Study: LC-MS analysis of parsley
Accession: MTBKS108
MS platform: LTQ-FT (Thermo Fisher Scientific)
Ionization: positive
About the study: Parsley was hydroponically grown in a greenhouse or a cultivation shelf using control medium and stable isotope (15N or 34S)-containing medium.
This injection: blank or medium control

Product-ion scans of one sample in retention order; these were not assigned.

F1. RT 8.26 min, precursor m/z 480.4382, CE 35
strong (>30%): 445.0457 459.3697 462.0871 400.6884 439.7368 409.1297 464.9719 462.7626 390.0198
medium (5-30%): 438.9090 444.0630 367.9172 373.1074

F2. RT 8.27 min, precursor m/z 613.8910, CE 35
strong (>30%): 595.8521 567.7831 269.1271 355.3036 359.3409 356.3907 287.1192 577.3100 590.5707

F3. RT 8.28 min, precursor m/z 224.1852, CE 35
strong (>30%): 207.0260 182.8876
medium (5-30%): 208.0121 177.9520
weak (<5%): 210.0287 154.0122 165.0679 168.0555 153.1073

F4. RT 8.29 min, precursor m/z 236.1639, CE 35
strong (>30%): 166.0188
medium (5-30%): 150.9623
weak (<5%): 221.0016 180.1380 194.8938

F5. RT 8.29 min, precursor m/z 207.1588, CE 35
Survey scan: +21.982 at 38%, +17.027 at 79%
strong (>30%): 151.0899 132.9583 145.0427
medium (5-30%): 88.9288 189.0680
weak (<5%): 165.9323 160.9814 118.8768 190.8869 100.9229 106.9897 165.0321 123.0749 147.1242 137.0779 179.1119

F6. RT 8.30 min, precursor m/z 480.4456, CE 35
strong (>30%): 465.0982 457.8279 382.1835 439.0897 461.9048 309.1942 437.2754 417.3012 324.1784 401.1809
medium (5-30%): 391.8930 384.2297 421.4550 376.2580 407.9282 420.8417

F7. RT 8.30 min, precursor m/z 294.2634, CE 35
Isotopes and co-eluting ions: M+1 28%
strong (>30%): 249.1520
medium (5-30%): 276.2043 252.9623
weak (<5%): 172.8130 237.8253 207.0222

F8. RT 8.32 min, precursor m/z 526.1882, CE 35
strong (>30%): 479.7614
medium (5-30%): 505.8281 484.8696 480.7744 455.3287 466.5551

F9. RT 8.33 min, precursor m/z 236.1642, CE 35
strong (>30%): 166.0032
medium (5-30%): 151.1067
weak (<5%): 221.1490 180.1063

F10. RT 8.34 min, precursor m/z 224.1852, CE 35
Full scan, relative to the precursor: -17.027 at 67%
strong (>30%): 207.0126 182.8349
medium (5-30%): 208.1168 178.0467
weak (<5%): 200.8701 180.0953 153.8733 165.0953

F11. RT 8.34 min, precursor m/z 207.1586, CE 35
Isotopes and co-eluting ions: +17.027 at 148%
strong (>30%): 151.0203 132.9437 144.9677
medium (5-30%): 88.9759 188.9773
weak (<5%): 165.8911 149.0059 107.0024 100.9638 160.9129 163.0963 190.9837 164.8663 118.9547 147.0012 95.0760 108.8757 116.9174

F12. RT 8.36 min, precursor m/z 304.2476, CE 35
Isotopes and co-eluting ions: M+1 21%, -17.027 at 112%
strong (>30%): 286.7901 262.8071
medium (5-30%): 286.1564 280.8215 263.9740 199.0683
weak (<5%): 269.2569 241.0283 258.9347 245.0885 98.8575 206.1589 248.0953 260.0838 257.1669 232.8689 226.9866

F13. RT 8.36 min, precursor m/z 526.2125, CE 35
strong (>30%): 508.9626 480.3192 467.0833 374.9033
medium (5-30%): 508.0811

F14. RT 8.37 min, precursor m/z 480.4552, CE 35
strong (>30%): 471.2512 452.8608
medium (5-30%): 460.0030 461.8799 463.0223 439.3681

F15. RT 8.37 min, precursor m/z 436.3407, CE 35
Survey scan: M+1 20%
strong (>30%): 391.8605
medium (5-30%): 393.8786 418.7492
weak (<5%): 421.0653 395.9507 278.9003 378.2378 260.7364 420.1965

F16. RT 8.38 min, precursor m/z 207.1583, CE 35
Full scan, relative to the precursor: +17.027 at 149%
strong (>30%): 150.9720 133.0367 145.0880
medium (5-30%): 88.9627 189.1245
weak (<5%): 118.9536 161.0007 190.9886 100.9690 165.9616 163.0755 183.9322 165.0627 123.0152 131.0247 106.8554 147.1232 195.2434

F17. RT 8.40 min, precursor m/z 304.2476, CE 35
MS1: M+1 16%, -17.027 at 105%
strong (>30%): 286.9760 286.2744
medium (5-30%): 262.9230 199.0931 258.1715 264.0324 259.0571
weak (<5%): 280.7300 219.0486 292.8007 244.9416 116.0563 183.0756 175.1200 275.9017 269.2977 111.0583 223.8305 247.0842 232.0083

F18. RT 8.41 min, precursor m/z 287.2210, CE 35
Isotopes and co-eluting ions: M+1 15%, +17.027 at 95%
strong (>30%): 269.0807 175.0456 225.0549 199.1108 269.9520 231.2202
medium (5-30%): 111.0721 227.2144 257.2381 223.0970 241.0797 189.1152 187.0326 217.1067 160.8413 163.2055 215.0292 271.0844 259.2554 203.2325 195.0797 225.9418

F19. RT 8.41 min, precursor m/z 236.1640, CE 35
strong (>30%): 166.0042
medium (5-30%): 151.0566
weak (<5%): 221.0346 180.0785

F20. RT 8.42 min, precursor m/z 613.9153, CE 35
strong (>30%): 597.2733 373.1254
medium (5-30%): 554.3989 269.1616 488.9931 542.2115 333.7379 357.9029

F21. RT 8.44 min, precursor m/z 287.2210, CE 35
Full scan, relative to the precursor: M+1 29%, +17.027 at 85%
strong (>30%): 269.0490 174.9209 270.0908 225.0799 199.0771 222.9046 187.1153
medium (5-30%): 257.0853 240.8815 160.9178 217.1035 246.0204 189.0117 177.1410 125.1257 219.1812 162.9582 229.2626 123.0530 271.7979 197.0814 227.2358

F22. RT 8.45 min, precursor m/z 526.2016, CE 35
strong (>30%): 500.9559 508.7346 463.1139 194.0522 490.6549 467.1394 487.7890
medium (5-30%): 469.5472 507.6837 373.8834 344.2738 274.1431 489.8525

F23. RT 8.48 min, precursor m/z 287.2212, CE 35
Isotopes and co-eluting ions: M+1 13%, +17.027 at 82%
strong (>30%): 269.1856 224.9745 245.7753 175.0003 222.8995 199.1375 230.9433
medium (5-30%): 186.9404 124.9363 243.0761 259.1645 189.1862 149.0921 145.1330 211.1308 177.0673 110.8721 163.1350 247.0942 270.1146 206.9485 212.9110

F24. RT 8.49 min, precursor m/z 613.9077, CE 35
strong (>30%): 281.0855 595.4270 356.1270 580.2877 454.9304 555.1385
medium (5-30%): 516.0911 543.9968 356.8148

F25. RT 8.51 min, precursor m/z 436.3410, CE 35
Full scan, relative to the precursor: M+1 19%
strong (>30%): 391.0295
medium (5-30%): 390.4131
weak (<5%): 278.9995 148.9632 419.2264 278.2704 417.9379

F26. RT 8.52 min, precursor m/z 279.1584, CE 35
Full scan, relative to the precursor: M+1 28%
strong (>30%): 204.9747
medium (5-30%): 148.9401 261.0448 166.9980
weak (<5%): 237.2899 201.0371 220.9680 237.9998 235.0235 203.2365 223.0713 243.2808 134.8618

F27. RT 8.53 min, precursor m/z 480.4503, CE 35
strong (>30%): 381.9455 434.0476 307.1910 377.2614 422.3235 393.9556 434.8668 444.0707
medium (5-30%): 461.7560 439.1146 465.0023

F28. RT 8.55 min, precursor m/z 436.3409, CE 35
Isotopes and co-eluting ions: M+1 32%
strong (>30%): 391.0141
medium (5-30%): 390.3186
weak (<5%): 419.0530 148.9903 394.9207 418.0835

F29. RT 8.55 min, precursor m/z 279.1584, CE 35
strong (>30%): 204.7692
medium (5-30%): 149.0337 261.0025
weak (<5%): 237.9881 221.1515 166.9243 233.0850 203.0706 237.1186 209.0839 154.9176 235.1328 243.2700 250.9411 165.1780

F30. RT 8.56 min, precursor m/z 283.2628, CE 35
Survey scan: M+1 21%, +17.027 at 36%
strong (>30%): 265.2186 247.2537
medium (5-30%): 135.0572 94.9401 149.0812 108.9962 177.0681 120.9631 151.1904 191.1185 137.0603 163.0567 241.0728 123.0428 266.9769 107.0720 165.0688
weak (<5%): 171.0129 169.0340 155.0513 97.0266 242.0379

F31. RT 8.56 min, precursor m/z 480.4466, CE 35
strong (>30%): 373.2265 416.9695 462.9604 461.9762 435.1254 296.7363
medium (5-30%): 433.4737 378.9422 456.8039 459.9980

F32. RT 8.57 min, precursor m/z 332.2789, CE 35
strong (>30%): 313.9531 291.0792
medium (5-30%): 314.9108 286.9615 297.0994 256.0448 219.8876 273.1164 269.1475 127.0065 274.0657 214.9742 260.2475 288.7392
weak (<5%): 263.1113 315.8870 140.9852 254.1070 252.0684 242.7429

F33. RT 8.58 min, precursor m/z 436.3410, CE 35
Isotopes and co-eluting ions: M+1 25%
strong (>30%): 391.1766
medium (5-30%): 149.0087
weak (<5%): 251.0511 418.8568

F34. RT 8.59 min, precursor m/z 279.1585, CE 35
strong (>30%): 204.8683
medium (5-30%): 148.9772 261.2088
weak (<5%): 237.2401 237.9771 166.9767 221.0571 243.2549 203.0186 233.0606 223.0607 121.0693 95.1011

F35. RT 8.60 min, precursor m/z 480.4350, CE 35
strong (>30%): 329.1641 368.3990 434.0984 436.0034 267.1429 382.8341 335.2240 409.1455 319.0848 462.0958 439.4872 194.9906 442.0409 438.0734

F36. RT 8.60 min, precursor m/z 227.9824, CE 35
strong (>30%): 186.8814
medium (5-30%): 209.2146 210.0101
weak (<5%): 181.9297 211.2185 135.0585 183.0487 204.9151 185.1110 108.9427

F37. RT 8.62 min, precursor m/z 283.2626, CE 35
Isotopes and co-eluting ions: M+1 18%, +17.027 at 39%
strong (>30%): 265.1503 247.1624
medium (5-30%): 149.1253 109.0612 135.1094 94.9949 266.8523 163.1939 241.1099 165.0792 150.9888 122.9662 120.9964 185.0736
weak (<5%): 191.0772 81.0180 92.9752 213.2495 153.1754 154.9256 179.2151 167.0434

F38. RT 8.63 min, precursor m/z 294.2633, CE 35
strong (>30%): 249.1173
weak (<5%): 275.9742 252.9164 247.9183 172.9894 276.7986

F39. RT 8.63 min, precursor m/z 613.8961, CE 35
strong (>30%): 357.6710 495.4891 595.6100 570.2731
medium (5-30%): 555.0816 358.7792 533.8227

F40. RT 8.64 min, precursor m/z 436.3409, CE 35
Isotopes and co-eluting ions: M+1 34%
strong (>30%): 392.3138
medium (5-30%): 418.8307 313.3101 380.8035 395.8416 419.8543 335.1909 417.4007
weak (<5%): 373.7184 378.0452 311.2390 366.1189 382.1033 259.8391 317.3454 421.4990

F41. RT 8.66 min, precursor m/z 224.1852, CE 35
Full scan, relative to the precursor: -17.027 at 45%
strong (>30%): 207.0566 182.9695
medium (5-30%): 208.1001 177.9743 200.8146
weak (<5%): 165.1290 204.0681 181.0020 154.1824 210.1579

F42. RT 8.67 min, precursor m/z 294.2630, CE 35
strong (>30%): 249.0486
medium (5-30%): 276.0465 252.9159
weak (<5%): 173.1330 230.8153

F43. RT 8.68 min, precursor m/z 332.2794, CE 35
strong (>30%): 313.7461 290.7614 252.8027
medium (5-30%): 314.7843 255.7587 261.0950 327.7675 287.2805 223.1771 254.9746 317.0077 272.9681 229.0760 303.8705 268.7185 309.1215 176.9667 220.1099 122.9457
weak (<5%): 129.9711 234.0880 310.0939

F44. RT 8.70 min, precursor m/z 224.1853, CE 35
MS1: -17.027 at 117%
strong (>30%): 207.0388 182.8829
medium (5-30%): 208.0197 177.9577
weak (<5%): 181.8314 203.9640 200.9559 209.9464 177.0332 138.1124 192.1489 153.0699 164.9634

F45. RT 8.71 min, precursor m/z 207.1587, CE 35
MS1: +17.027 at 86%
strong (>30%): 151.0155 133.0612 144.9768
medium (5-30%): 88.9946 189.0912 165.9191
weak (<5%): 161.0379 191.0242 137.1525 147.1223 122.9997 107.0514 179.0768 119.0311 100.9191 134.8568

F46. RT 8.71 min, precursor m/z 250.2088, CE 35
strong (>30%): 174.0092 209.0187 172.9309
medium (5-30%): 231.9002 180.0572 226.9770 116.9693 116.0171 203.9334 165.9231 175.8629 191.1035 235.2408 101.8886 194.1055
weak (<5%): 233.0049 137.9101 118.0590 136.1081 187.1152 234.0957 78.9135

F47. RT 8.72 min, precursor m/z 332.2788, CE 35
strong (>30%): 313.8814 286.7545 273.1893
medium (5-30%): 315.3657 253.1413 285.8145 197.9675 175.9942 253.9240 256.1653 254.8513 297.2739 188.9406 113.9923 176.9757
weak (<5%): 312.0595 166.1416 292.0238 291.1270

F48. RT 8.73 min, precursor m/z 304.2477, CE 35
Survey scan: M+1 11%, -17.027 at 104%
strong (>30%): 286.8507 262.9665 286.0670
medium (5-30%): 280.7746 198.9128
weak (<5%): 246.1865 259.1338 292.2990 263.8443 244.9817 248.2891 241.0070 257.7460 282.0180 227.9678 269.1542 200.8299 244.2049

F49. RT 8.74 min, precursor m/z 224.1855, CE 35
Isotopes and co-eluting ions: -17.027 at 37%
strong (>30%): 207.0346 182.9419
medium (5-30%): 208.0560 177.9241 206.1637
weak (<5%): 181.8761 204.2344 201.0120 209.9875 172.0114 180.0974

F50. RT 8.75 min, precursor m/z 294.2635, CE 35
strong (>30%): 249.0547
weak (<5%): 252.8899 275.8580 173.1101

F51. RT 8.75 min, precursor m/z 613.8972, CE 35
strong (>30%): 597.6023 269.1278 287.0741 526.3644
medium (5-30%): 356.2245 595.5408 521.3087 534.8521

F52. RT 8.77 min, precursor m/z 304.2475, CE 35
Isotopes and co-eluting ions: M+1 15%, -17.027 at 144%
strong (>30%): 262.9081 199.1491 281.0057
medium (5-30%): 259.0821 258.1274 228.1568 281.8790 177.2056 112.9848 283.2216 275.7880 185.1361
weak (<5%): 116.1263 255.7463 264.0344 246.1314 190.9494 240.2848 229.9710 111.0577 134.8530 168.9960

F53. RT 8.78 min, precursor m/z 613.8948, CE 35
strong (>30%): 372.9805 485.0194 544.4608 579.8307 595.9038 512.2141 595.0394
medium (5-30%): 222.0203 578.0874 581.4578 505.8274 357.8287

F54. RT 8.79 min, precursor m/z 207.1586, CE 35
strong (>30%): 151.0260 133.0115
medium (5-30%): 145.0643 89.0086 189.1474
weak (<5%): 122.9779 107.0060 165.0619 166.0070 100.9738 118.8452 160.8983 149.1559

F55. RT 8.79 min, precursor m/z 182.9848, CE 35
strong (>30%): 141.8502
medium (5-30%): 165.0748
weak (<5%): 123.0211 104.9099 89.0001 94.9818 159.8104 121.0408

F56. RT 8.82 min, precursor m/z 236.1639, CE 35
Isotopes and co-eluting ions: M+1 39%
strong (>30%): 166.0301
medium (5-30%): 151.0666
weak (<5%): 221.0031 180.0681

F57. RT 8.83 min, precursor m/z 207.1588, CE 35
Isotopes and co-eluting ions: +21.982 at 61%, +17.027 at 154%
strong (>30%): 151.0630 133.0120
medium (5-30%): 144.9899 88.9811 189.1476
weak (<5%): 118.9932 161.0649 178.8908 100.9074 191.0171 107.0591 122.9356 165.8449 134.9230 149.1519 72.9647 192.0551 164.9685

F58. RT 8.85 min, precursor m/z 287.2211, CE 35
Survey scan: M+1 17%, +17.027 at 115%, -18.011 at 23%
strong (>30%): 269.1889 225.0078 270.3196 187.0545 174.9541 199.0986 241.0143
medium (5-30%): 189.0711 245.8245 125.0462 231.1143 203.0825 145.0945 105.9170 228.1661 163.0429 223.9022 227.1383 158.8056 110.9995 105.0107 243.0150

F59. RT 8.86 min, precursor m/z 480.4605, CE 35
strong (>30%): 399.9670 462.4576 463.2035 365.1929
medium (5-30%): 461.7173 412.8871 149.1210 359.1784 239.1486 421.8553 245.2525 381.8382 318.6569

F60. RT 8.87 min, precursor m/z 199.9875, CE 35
strong (>30%): 158.8831
medium (5-30%): 183.0626
weak (<5%): 182.0582 82.9559 111.1270 96.0524 157.1163 163.0862 108.0558 111.9776 84.0176 73.9870

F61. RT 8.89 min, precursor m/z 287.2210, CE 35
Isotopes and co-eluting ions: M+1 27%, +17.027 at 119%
strong (>30%): 269.1888 174.9247
medium (5-30%): 224.9373 223.0272 199.0646 163.1909 177.1091 145.0212 213.1915 130.9846 259.0522 173.0068 243.1031 257.0772 143.0133 226.9888 259.8943 156.0862
weak (<5%): 174.0046 171.1414 217.1837 197.9509

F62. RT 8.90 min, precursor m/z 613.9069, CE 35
strong (>30%): 356.1777 484.0750 359.1916 576.0364
medium (5-30%): 499.5657 584.0217

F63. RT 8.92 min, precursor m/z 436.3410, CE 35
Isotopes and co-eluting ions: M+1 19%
strong (>30%): 391.0155
weak (<5%): 418.1296 149.0446 260.0677 420.9993 261.1662
